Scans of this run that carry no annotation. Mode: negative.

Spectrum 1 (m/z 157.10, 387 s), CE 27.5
157.02, 999
139.03, 84
129.14, 15
128.00, 5
127.11, 8
112.91, 52
112.09, 16
100.96, 6

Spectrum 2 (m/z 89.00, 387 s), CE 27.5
89.03, 999
70.92, 6

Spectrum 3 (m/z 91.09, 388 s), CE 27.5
90.93, 999
88.96, 28
70.98, 98
58.92, 63

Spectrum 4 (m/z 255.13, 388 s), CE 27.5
254.86, 190
246.02, 74
237.90, 25
236.92, 999
236.26, 177
210.97, 45
210.12, 27

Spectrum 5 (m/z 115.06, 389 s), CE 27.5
114.98, 999
96.99, 6
70.95, 22

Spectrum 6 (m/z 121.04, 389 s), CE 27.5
120.90, 999
76.91, 42

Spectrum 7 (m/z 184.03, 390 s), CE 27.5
174.78, 147
165.98, 168
164.99, 999
155.89, 49
155.06, 115
153.13, 98
147.12, 53
140.97, 90
140.00, 180
139.04, 761
125.02, 285
123.94, 30
121.10, 72
114.92, 39
113.04, 43
111.07, 165
109.07, 183
107.90, 46
101.08, 61
92.96, 49
88.93, 413
56.84, 84

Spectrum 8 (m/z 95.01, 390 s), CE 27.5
95.00, 999
93.98, 32

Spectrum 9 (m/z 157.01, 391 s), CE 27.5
157.04, 999
139.11, 74
138.46, 13
128.89, 8
127.20, 17
124.99, 6
116.87, 6
112.99, 77
98.97, 5
59.00, 7

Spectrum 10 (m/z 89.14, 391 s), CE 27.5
88.99, 999
88.24, 107

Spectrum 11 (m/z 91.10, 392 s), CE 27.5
90.92, 999
88.82, 34
70.95, 81
59.04, 50

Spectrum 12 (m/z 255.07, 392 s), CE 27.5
255.08, 166
247.07, 34
245.94, 66
245.16, 33
238.26, 28
237.59, 20
236.81, 999

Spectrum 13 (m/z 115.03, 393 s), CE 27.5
115.02, 999
96.92, 17
70.97, 19

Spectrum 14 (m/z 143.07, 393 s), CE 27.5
143.03, 999
127.15, 7
124.86, 37
124.19, 11
115.09, 21
112.96, 20
98.91, 71
97.00, 13
73.01, 8

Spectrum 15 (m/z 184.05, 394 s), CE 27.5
184.06, 89
167.03, 74
166.16, 191
165.07, 818
155.95, 114
155.08, 250
151.00, 102
147.05, 121
141.03, 288
139.99, 78
139.02, 999
125.14, 70
124.07, 94
122.85, 177
120.95, 76
113.05, 64
109.02, 258
101.08, 237
97.14, 95
91.99, 147
88.99, 902
68.96, 80

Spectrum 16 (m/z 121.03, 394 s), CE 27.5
120.98, 999
77.02, 18

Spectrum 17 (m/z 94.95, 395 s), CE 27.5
94.89, 999
93.94, 42

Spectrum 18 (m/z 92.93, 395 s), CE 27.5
92.88, 999

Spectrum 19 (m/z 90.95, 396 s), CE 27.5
90.94, 999
89.03, 25
70.94, 73
61.05, 6
59.00, 49

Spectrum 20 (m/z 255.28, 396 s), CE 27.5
255.19, 148
246.97, 86
246.27, 98
237.93, 101
236.89, 999
236.27, 194
224.95, 23
224.11, 23
211.09, 73
210.26, 52
191.14, 29
179.15, 44

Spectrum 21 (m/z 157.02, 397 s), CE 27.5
156.99, 999
138.96, 87
128.00, 13
126.92, 5
113.92, 7
113.02, 78
112.01, 12
111.12, 9
85.03, 10

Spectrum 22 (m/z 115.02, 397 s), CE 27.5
115.01, 999
97.16, 18
87.00, 5
71.06, 13

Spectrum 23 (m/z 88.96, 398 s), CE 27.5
88.91, 999
88.14, 90

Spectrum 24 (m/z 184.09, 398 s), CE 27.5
166.95, 131
166.07, 346
164.99, 516
156.09, 49
155.04, 227
153.06, 62
151.06, 39
141.13, 230
140.00, 157
138.98, 999
137.05, 91
124.99, 173
121.19, 52
113.05, 117
109.11, 262
101.16, 288
96.97, 266
93.03, 74
91.93, 39
88.91, 391
73.11, 67
68.92, 192

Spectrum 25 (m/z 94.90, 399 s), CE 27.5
94.90, 999
94.03, 85

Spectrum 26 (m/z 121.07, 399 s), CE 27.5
120.96, 999
76.95, 24

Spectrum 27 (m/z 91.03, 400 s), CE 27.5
91.03, 999
88.94, 47
70.95, 73
58.99, 48

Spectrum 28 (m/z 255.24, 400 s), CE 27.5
255.02, 214
247.04, 56
246.25, 157
240.17, 46
237.87, 204
236.87, 999
236.01, 112
234.30, 35
222.57, 45
211.07, 54
209.09, 50

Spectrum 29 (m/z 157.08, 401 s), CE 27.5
157.05, 999
148.98, 14
139.01, 73
129.01, 12
127.07, 15
112.99, 62
111.92, 6
111.00, 8
98.96, 32
70.89, 7

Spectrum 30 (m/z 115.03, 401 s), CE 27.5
114.92, 999
96.77, 13
71.05, 9

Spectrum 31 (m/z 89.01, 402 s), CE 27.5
88.97, 999

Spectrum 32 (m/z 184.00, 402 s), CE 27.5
168.67, 53
167.03, 73
166.05, 251
164.99, 831
155.12, 59
146.99, 52
141.99, 37
140.97, 37
140.13, 78
138.96, 999
135.15, 44
126.96, 50
112.98, 43
110.98, 107
108.97, 202
101.09, 81
96.03, 32
93.17, 90
92.10, 64
88.91, 428
72.83, 39
68.91, 52

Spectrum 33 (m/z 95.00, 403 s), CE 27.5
94.87, 999

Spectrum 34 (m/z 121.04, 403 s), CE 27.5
120.95, 999
76.91, 25

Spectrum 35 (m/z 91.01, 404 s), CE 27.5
90.88, 999
88.95, 31
70.96, 56
58.96, 44

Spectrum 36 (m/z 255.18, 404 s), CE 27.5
255.13, 246
246.98, 97
245.89, 190
237.85, 85
236.95, 999
235.94, 107
233.99, 27
212.14, 32
211.09, 135
209.37, 52
132.21, 22

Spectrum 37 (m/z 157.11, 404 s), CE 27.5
157.15, 999
155.07, 9
138.92, 58
112.97, 84
112.03, 10
111.07, 17
100.97, 6
71.08, 6
58.98, 9

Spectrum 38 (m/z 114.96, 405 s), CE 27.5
115.01, 999
96.93, 11
70.98, 10

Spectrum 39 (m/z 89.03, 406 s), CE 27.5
88.88, 999
88.05, 99

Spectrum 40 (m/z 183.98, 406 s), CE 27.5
181.85, 50
167.91, 42
166.15, 128
164.96, 762
155.06, 171
152.92, 105
151.05, 177
139.95, 94
138.95, 999
127.05, 49
124.91, 111
121.06, 113
112.00, 44
110.88, 113
108.94, 103
100.88, 143
93.02, 46
89.90, 37
88.90, 510
85.12, 74
73.14, 40
56.85, 165

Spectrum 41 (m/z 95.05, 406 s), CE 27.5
94.93, 999
94.01, 72

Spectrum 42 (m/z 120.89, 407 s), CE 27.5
120.97, 999
92.86, 6
76.96, 27

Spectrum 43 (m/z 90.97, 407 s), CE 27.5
90.99, 999
88.95, 43
71.01, 84
58.98, 44

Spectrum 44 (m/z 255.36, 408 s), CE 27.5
246.95, 78
245.90, 155
237.97, 130
236.85, 999
236.24, 69
234.33, 21
226.68, 40
211.96, 48
211.07, 132
210.46, 63
189.38, 54
153.86, 43
153.03, 28
140.69, 49
117.23, 41
110.67, 44

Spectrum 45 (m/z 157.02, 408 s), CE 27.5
157.07, 999
148.99, 11
138.92, 53
137.92, 8
126.85, 16
125.09, 7
113.02, 67
111.04, 21
100.87, 13
94.92, 5

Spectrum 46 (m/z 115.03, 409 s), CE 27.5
115.08, 999
71.00, 27
59.06, 20

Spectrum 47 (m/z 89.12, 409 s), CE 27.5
89.02, 999
58.93, 6

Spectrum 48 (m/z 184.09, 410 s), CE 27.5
165.90, 102
165.07, 644
154.97, 115
154.16, 75
150.87, 79
141.04, 216
140.10, 186
139.01, 999
137.19, 67
125.09, 83
123.12, 84
122.11, 74
121.07, 75
109.03, 282
101.06, 216
97.03, 59
93.01, 143
88.97, 445
73.06, 104
68.99, 57
58.75, 107
57.15, 62

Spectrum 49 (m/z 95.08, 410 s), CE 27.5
94.93, 999
94.11, 98

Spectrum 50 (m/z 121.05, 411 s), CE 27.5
120.91, 999
100.98, 11
77.91, 9
77.03, 35

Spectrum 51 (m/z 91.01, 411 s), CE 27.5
91.02, 999
88.84, 32
70.97, 92
58.95, 77

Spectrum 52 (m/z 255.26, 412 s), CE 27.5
254.95, 331
247.01, 20
246.06, 112
237.87, 48
236.83, 999
236.03, 183
212.03, 27
210.84, 101
209.09, 25
112.97, 40

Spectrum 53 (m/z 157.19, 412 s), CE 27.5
157.06, 999
139.05, 26
138.26, 23
128.06, 10
124.90, 17
113.97, 18
113.04, 83
100.98, 10
96.05, 9
70.97, 11

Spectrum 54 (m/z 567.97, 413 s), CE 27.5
567.85, 510
558.09, 205
549.86, 999
548.82, 782
535.77, 331
531.05, 303
524.24, 149
504.85, 230
448.02, 144

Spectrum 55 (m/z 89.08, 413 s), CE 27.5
88.95, 999
88.09, 137

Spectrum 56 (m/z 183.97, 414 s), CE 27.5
165.98, 204
165.04, 999
154.90, 81
151.14, 34
140.33, 35
139.70, 66
139.03, 957
137.06, 111
135.16, 87
125.88, 33
124.89, 243
122.87, 71
120.92, 152
116.92, 119
109.06, 67
100.94, 41
95.15, 80
92.94, 99
89.00, 733
71.07, 42
68.99, 216
63.95, 56

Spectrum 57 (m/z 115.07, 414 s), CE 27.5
114.99, 999
96.95, 14
71.04, 12

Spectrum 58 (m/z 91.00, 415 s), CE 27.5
90.93, 999
89.07, 34
70.90, 97
58.90, 49

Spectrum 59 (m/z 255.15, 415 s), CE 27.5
255.17, 679
246.93, 72
246.02, 89
238.95, 44
237.97, 120
236.92, 999
236.14, 221
226.07, 31
211.98, 57
210.85, 45
206.95, 63
180.30, 30
121.14, 34

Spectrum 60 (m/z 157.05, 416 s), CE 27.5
157.04, 999
147.86, 8
139.11, 73
138.44, 11
136.86, 7
129.01, 16
128.09, 13
113.99, 13
113.02, 76
111.92, 16
110.99, 60
81.19, 13
70.88, 19

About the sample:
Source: Rattus norvegicus
Acquired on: Thermo Q Exactive Orbitrap
Method: negative mode, reversed phase C18-PFP
Material: brain tissue
Sample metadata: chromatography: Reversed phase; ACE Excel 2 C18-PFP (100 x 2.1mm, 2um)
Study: Cocaine administration and withdrawal
